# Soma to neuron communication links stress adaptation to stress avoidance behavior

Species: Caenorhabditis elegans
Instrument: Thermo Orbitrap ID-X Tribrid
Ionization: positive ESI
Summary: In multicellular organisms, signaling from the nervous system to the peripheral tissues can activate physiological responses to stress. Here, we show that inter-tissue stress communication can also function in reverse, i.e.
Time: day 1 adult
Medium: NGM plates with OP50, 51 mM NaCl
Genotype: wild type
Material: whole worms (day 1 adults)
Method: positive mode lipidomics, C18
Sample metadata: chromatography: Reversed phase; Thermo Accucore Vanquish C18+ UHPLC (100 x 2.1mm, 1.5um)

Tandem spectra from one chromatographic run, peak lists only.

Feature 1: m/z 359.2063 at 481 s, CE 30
81.2426 100
87.1725 100
89.0744 81
93.0661 92
128.4769 79
132.4659 88
146.0533 82
213.4037 83

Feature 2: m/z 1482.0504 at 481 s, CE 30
184.0731 100
197.0938 2
716.5206 7
729.0944 2
766.5402 6

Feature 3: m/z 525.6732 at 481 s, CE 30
89.0598 86
110.8470 71
112.1295 65
133.0858 100
202.1083 89
293.8373 66

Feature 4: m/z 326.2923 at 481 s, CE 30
55.0222 100
67.0085 94

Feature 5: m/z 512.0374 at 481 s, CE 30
60.2029 82
74.3748 94
133.0858 100

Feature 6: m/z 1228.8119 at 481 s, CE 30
146.9816 60
212.1784 32
643.4676 100
644.4695 48
767.4685 55
1098.7518 38

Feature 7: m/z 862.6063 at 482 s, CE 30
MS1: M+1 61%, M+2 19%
153.8734 2
184.0732 100
321.8668 2
346.3356 2
804.5543 6

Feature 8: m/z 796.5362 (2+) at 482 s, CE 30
172.2652 6
184.0732 100
185.0777 5
235.6972 5
256.6791 5
287.6151 5
386.6560 7
524.3163 8
605.4543 13
643.4761 11
729.4426 7
788.5261 7
826.5349 10
1155.5682 6

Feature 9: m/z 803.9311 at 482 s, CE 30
86.0962 3
124.9995 2
184.0732 100

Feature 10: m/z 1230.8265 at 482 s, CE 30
184.0734 100
437.3650 16
602.2101 18
735.9468 18

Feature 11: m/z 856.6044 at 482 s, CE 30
184.0730 100
264.8155 7
264.8692 8
272.7942 11
683.7796 8

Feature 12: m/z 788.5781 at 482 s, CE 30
84.0809 3
86.0964 20
95.0847 2
119.0856 3
123.1167 3
146.9815 56
184.0730 21
202.1084 5
216.1231 4
285.1810 2
299.2586 7
326.2243 2
487.2216 3
583.4718 11
605.4531 100
606.4550 15
729.4446 33
730.4532 6
